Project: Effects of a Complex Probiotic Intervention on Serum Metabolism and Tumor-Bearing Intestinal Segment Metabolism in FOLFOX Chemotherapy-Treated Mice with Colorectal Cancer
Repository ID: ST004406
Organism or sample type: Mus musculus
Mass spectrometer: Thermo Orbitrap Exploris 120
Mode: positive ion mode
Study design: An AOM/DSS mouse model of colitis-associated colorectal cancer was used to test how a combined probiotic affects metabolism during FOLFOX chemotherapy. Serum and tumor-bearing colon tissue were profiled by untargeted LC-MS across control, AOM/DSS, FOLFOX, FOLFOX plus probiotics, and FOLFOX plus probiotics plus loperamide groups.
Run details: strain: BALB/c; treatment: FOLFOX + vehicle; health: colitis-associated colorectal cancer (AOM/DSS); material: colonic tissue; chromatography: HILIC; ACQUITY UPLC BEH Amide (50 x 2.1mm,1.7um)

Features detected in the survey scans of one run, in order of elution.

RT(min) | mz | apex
2.48 | 286.036 | 3.2e5
2.48 | 207.113 | 3.1e5
2.48 | 345.213 | 3.0e5
2.48 | 300.192 | 2.6e5
2.48 | 429.271 | 2.6e5
2.48 | 254.113 | 2.4e5
2.49 | 567.191 | 2.5e6
2.49 | 589.173 | 1.9e6
2.49 | 410.190 | 1.6e6
2.49 | 205.061 | 1.3e6
2.49 | 85.076 | 1.3e6
2.49 | 146.165 | 1.1e6
2.49 | 605.147 | 1.1e6
2.49 | 128.095 | 9.0e5
2.49 | 191.081 | 8.4e5
2.49 | 150.006 | 6.8e5
2.49 | 89.107 | 6.1e5
2.49 | 225.123 | 6.1e5
2.49 | 153.054 | 4.9e5
2.49 | 153.041 | 4.6e5
2.49 | 395.142 | 3.8e5
2.49 | 256.130 | 3.6e5
2.49 | 328.063 | 3.6e5
2.49 | 156.149 | 3.2e5
2.49 | 114.091 | 3.0e5
2.49 | 342.152 | 2.9e5
2.49 | 487.125 | 2.9e5
2.49 | 326.207 | 2.5e5
2.49 | 407.032 | 2.5e5
2.51 | 274.212 | 1.7e6
2.51 | 215.139 | 1.1e6
2.51 | 158.117 | 1.0e6
2.51 | 314.207 | 9.9e5
2.51 | 320.175 | 6.0e5
2.51 | 359.229 | 5.8e5
2.51 | 192.102 | 5.8e5
2.51 | 420.090 | 5.0e5
2.51 | 220.108 | 4.4e5
2.51 | 258.054 | 2.8e5
2.52 | 132.095 | 2.3e6
2.52 | 85.028 | 1.5e6
2.52 | 335.128 | 1.1e6
2.52 | 132.110 | 8.9e5
2.52 | 132.093 | 7.1e5
2.52 | 199.999 | 6.6e5
2.52 | 252.102 | 5.3e5
2.52 | 360.177 | 5.0e5
2.52 | 484.229 | 5.0e5
2.52 | 426.028 | 4.7e5
2.52 | 275.010 | 4.4e5
2.52 | 132.089 | 4.1e5
2.52 | 358.036 | 3.9e5
2.52 | 376.154 | 3.7e5
2.52 | 147.113 | 3.7e5
2.52 | 228.027 | 3.2e5
2.52 | 761.588 | 3.2e5
2.52 | 410.055 | 3.1e5
2.52 | 347.108 | 2.9e5
2.52 | 337.140 | 2.8e5
2.52 | 482.066 | 2.6e5
2.52 | 782.569 | 2.6e5
2.52 | 319.152 | 2.5e5
2.52 | 758.569 | 2.5e5
2.53 | 175.119 | 3.2e6
2.53 | 136.124 | 3.0e6
2.53 | 132.094 | 2.7e6
2.53 | 173.081 | 2.7e6
2.53 | 132.107 | 2.6e6
2.53 | 132.108 | 2.2e6
2.53 | 146.060 | 1.9e6
2.53 | 255.119 | 1.8e6
2.53 | 254.136 | 1.6e6
2.53 | 342.170 | 1.5e6
2.53 | 332.101 | 1.4e6
2.53 | 198.974 | 1.3e6
2.53 | 170.060 | 1.2e6
2.53 | 134.106 | 1.2e6
2.53 | 159.092 | 1.2e6
2.53 | 316.127 | 1.2e6
2.53 | 703.575 | 1.1e6
2.53 | 345.187 | 1.1e6
2.53 | 444.318 | 9.5e5
2.53 | 416.261 | 8.9e5
2.53 | 173.128 | 8.6e5
2.53 | 214.093 | 8.4e5
2.53 | 326.193 | 8.3e5
2.53 | 450.245 | 7.9e5
2.53 | 270.110 | 7.0e5
2.53 | 248.043 | 6.8e5
2.53 | 230.070 | 6.7e5
2.53 | 214.949 | 6.6e5
2.53 | 71.049 | 6.4e5
2.53 | 144.081 | 5.5e5
2.53 | 271.097 | 5.4e5
2.53 | 735.572 | 5.4e5
2.53 | 236.124 | 5.2e5
2.53 | 304.044 | 4.9e5
2.53 | 132.112 | 4.7e5
2.53 | 162.055 | 4.6e5
2.53 | 71.050 | 4.5e5
